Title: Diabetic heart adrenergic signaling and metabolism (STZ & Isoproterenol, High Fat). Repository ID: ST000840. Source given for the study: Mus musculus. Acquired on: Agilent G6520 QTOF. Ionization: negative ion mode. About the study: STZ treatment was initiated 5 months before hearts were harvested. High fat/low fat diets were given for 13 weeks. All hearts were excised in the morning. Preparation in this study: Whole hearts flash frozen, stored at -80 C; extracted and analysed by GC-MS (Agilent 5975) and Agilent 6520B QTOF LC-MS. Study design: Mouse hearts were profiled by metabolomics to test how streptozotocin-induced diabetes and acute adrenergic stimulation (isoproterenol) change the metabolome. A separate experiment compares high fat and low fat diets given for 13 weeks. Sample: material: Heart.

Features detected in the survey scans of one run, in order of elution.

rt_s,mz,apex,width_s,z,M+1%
356,180.990,5.8e2,22,-,-
356,192.909,5.7e2,7,-,-
357,345.091,7.2e2,25,-,-
357,868.614,5.6e2,18,-,-
358,174.059,7.1e2,41,-,-
358,636.213,6.8e2,97,-,-
359,332.272,5.8e2,6,-,-
360,465.142,8.6e2,13,-,-
360,843.593,6.8e2,84,-,-
361,291.090,1.1e3,22,-,-
361,281.249,9.4e2,64,-,-
361,249.038,9.4e2,20,-,-
362,227.199,7.0e2,9,-,-
362,828.989,6.6e2,78,-,-
362,316.882,6.6e2,20,-,-
362,1019.958,5.6e2,39,-,-
362,199.806,5.6e2,14,-,-
363,227.203,8.1e2,22,-,-
363,259.922,6.9e2,47,-,-
363,235.000,6.5e2,69,-,-
364,289.059,1.2e3,36,-,-
364,407.160,7.6e2,19,-,-
365,465.124,7.6e2,14,-,-
366,160.843,7.2e2,12,-,-
366,171.139,6.9e2,48,-,-
367,233.045,9.2e2,17,-,-
367,345.091,8.5e2,14,-,-
367,249.034,7.1e2,6,-,-
368,196.905,9.1e2,58,-,-
368,263.008,6.6e2,24,-,-
369,136.934,1.1e3,75,-,-
369,280.985,6.0e2,44,-,-
370,198.955,9.9e2,95,-,-
370,176.982,7.1e2,12,-,-
371,674.482,8.2e2,25,-,-
372,430.973,5.8e2,28,-,-
373,422.230,1.1e3,46,-,-
373,327.032,6.1e2,20,-,-
373,143.108,5.6e2,4,-,-
374,275.107,1.0e3,44,-,-
374,785.625,9.9e2,181,-,-
374,406.163,8.3e2,7,-,-
374,465.139,8.3e2,5,-,-
374,284.269,7.8e2,21,-,-
374,637.209,7.5e2,55,-,-
374,603.960,5.7e2,53,-,-
375,257.925,9.6e2,119,-,-
375,281.250,6.1e2,8,-,-
377,312.910,1.0e3,31,-,-
377,116.073,6.5e2,72,-,-
377,284.270,6.4e2,9,-,-
378,745.928,6.5e2,48,-,-
380,291.089,9.3e2,17,-,-
380,210.929,6.7e2,41,-,-
380,380.978,6.2e2,20,-,-
380,389.313,6.0e2,10,-,-
381,120.039,9.7e2,21,-,-
381,389.307,8.5e2,21,-,-
381,889.961,6.0e2,74,-,-
381,367.240,5.8e2,12,-,-
383,177.042,8.3e2,52,-,-
384,199.807,7.4e2,8,-,-
384,249.039,7.1e2,6,-,-
384,280.988,6.8e2,18,-,-
384,274.054,6.6e2,10,-,-
384,407.163,6.2e2,13,-,-
385,193.055,8.4e2,46,-,-
389,168.994,6.8e2,7,-,-
389,180.992,6.0e2,10,-,-
390,816.576,7.7e2,143,1,58
390,274.051,6.2e2,10,-,-
390,202.053,5.7e2,31,-,-
391,635.210,1.2e3,168,-,-
391,174.955,5.6e2,25,-,-
392,325.028,1.1e3,25,-,-
392,230.988,6.0e2,15,-,-
392,810.638,5.9e2,22,-,-
392,318.149,5.7e2,12,-,-
393,345.094,7.8e2,8,-,-
393,647.464,6.3e2,114,-,-
394,724.504,6.6e2,12,-,-
396,160.842,7.7e2,29,-,-
396,233.040,7.5e2,7,-,-
396,260.923,5.8e2,7,-,-
396,256.233,5.7e2,8,-,-
397,674.484,9.0e2,141,-,-
397,1010.003,8.7e2,84,-,-
397,389.312,8.4e2,11,-,-
397,249.035,8.2e2,13,-,-
397,407.163,5.8e2,7,-,-
397,749.594,5.6e2,30,-,-
398,291.086,8.9e2,9,-,-
398,465.138,7.7e2,21,-,-
398,430.976,6.8e2,35,-,-
398,144.112,5.6e2,17,-,-
399,1015.995,5.9e2,71,-,-
401,284.268,9.7e2,67,-,-
402,248.974,1.3e3,65,-,-
403,330.920,7.0e2,15,-,-
404,392.291,1.2e3,68,-,-
404,176.896,1.2e3,36,-,-
404,637.206,8.1e2,42,-,-
404,280.982,7.1e2,19,-,-
404,210.932,6.6e2,15,-,-
404,313.142,5.6e2,12,-,-
405,286.911,8.7e2,11,-,-
405,160.841,6.0e2,12,-,-
406,868.599,6.3e2,7,-,-
406,230.916,5.8e2,27,-,-
407,233.045,1.1e3,21,-,-
407,265.025,6.0e2,15,-,-
408,367.244,8.7e2,37,-,-
409,291.092,9.1e2,18,-,-
409,636.211,8.1e2,55,-,-
410,325.188,6.6e2,13,-,-
411,406.159,1.2e3,162,-,-
411,289.063,1.1e3,7,-,-
411,259.922,6.8e2,31,-,-
412,613.897,6.0e2,15,-,-
413,406.156,9.3e2,10,-,-
413,195.909,8.0e2,8,-,-
413,111.000,7.6e2,16,-,-
414,325.030,9.7e2,11,-,-
414,265.028,8.0e2,10,-,-
415,195.811,9.8e2,54,-,-
415,312.908,7.4e2,13,-,-
416,599.234,8.1e2,205,-,-
416,265.152,7.7e2,7,-,-
417,330.975,6.4e2,7,-,-
418,177.042,1.1e3,28,-,-
418,330.920,8.6e2,29,-,-
418,345.093,8.1e2,25,-,-
419,422.232,9.7e2,27,-,-
419,444.135,6.8e2,61,-,-
419,329.094,5.7e2,17,-,-
420,176.899,1.0e3,5,-,-
421,699.497,8.1e2,33,-,-
421,336.898,7.0e2,45,-,-
422,198.956,8.2e2,19,-,-
422,249.038,7.0e2,14,-,-
422,332.273,6.6e2,33,-,-
423,828.987,6.7e2,19,-,-
423,1019.958,6.5e2,98,-,-
423,176.981,6.5e2,13,-,-
423,152.939,5.7e2,57,-,-
424,991.953,1.1e3,322,-,-
424,871.632,5.7e2,11,-,-
425,325.026,1.0e3,9,-,-
425,465.137,7.7e2,12,-,-
425,330.973,6.6e2,8,-,-
425,993.946,5.8e2,7,-,-
426,146.030,8.1e2,9,-,-
427,275.108,1.1e3,25,-,-
429,233.043,1.3e3,17,-,-
430,130.993,8.0e2,118,-,-
430,265.032,6.4e2,34,-,-
432,281.248,8.6e2,69,-,-
432,367.240,7.6e2,14,-,-
432,198.954,7.0e2,11,-,-
433,193.053,8.4e2,12,-,-
433,345.166,7.9e2,14,-,-
433,265.148,7.5e2,20,-,-
433,613.900,6.5e2,84,-,-
434,171.138,6.1e2,44,-,-
435,176.985,5.7e2,11,-,-
436,291.089,1.0e3,16,-,-
436,330.917,7.7e2,11,-,-
437,136.935,1.2e3,52,-,-
437,325.028,9.7e2,5,-,-
437,289.120,6.5e2,20,-,-
437,407.157,5.7e2,12,-,-
438,270.210,6.1e2,9,-,-
439,444.134,6.4e2,15,-,-
439,380.976,6.2e2,43,-,-
440,312.907,7.8e2,25,-,-
442,710.946,5.7e2,34,-,-
443,195.906,1.1e3,236,-,-
443,430.972,6.9e2,12,-,-
443,286.104,5.7e2,22,-,-
444,265.149,8.2e2,62,-,-
444,699.502,6.0e2,7,-,-
445,274.051,7.1e2,25,-,-
445,174.058,6.1e2,12,-,-
445,327.028,5.9e2,15,-,-
446,157.123,9.1e2,66,-,-
446,196.903,8.0e2,6,-,-
447,465.137,1.0e3,16,-,-
448,235.000,6.8e2,53,-,-
449,871.624,5.8e2,99,-,-
449,293.180,5.7e2,13,-,-
451,199.805,9.5e2,12,-,-
451,345.093,6.7e2,20,-,-
452,180.992,7.5e2,28,-,-
453,198.956,9.7e2,61,-,-
453,1010.003,8.3e2,126,-,-
453,215.090,8.2e2,11,-,-
453,210.930,7.7e2,51,-,-
454,249.038,9.2e2,34,-,-
454,210.932,8.9e2,79,-,-
454,286.915,7.5e2,9,-,-
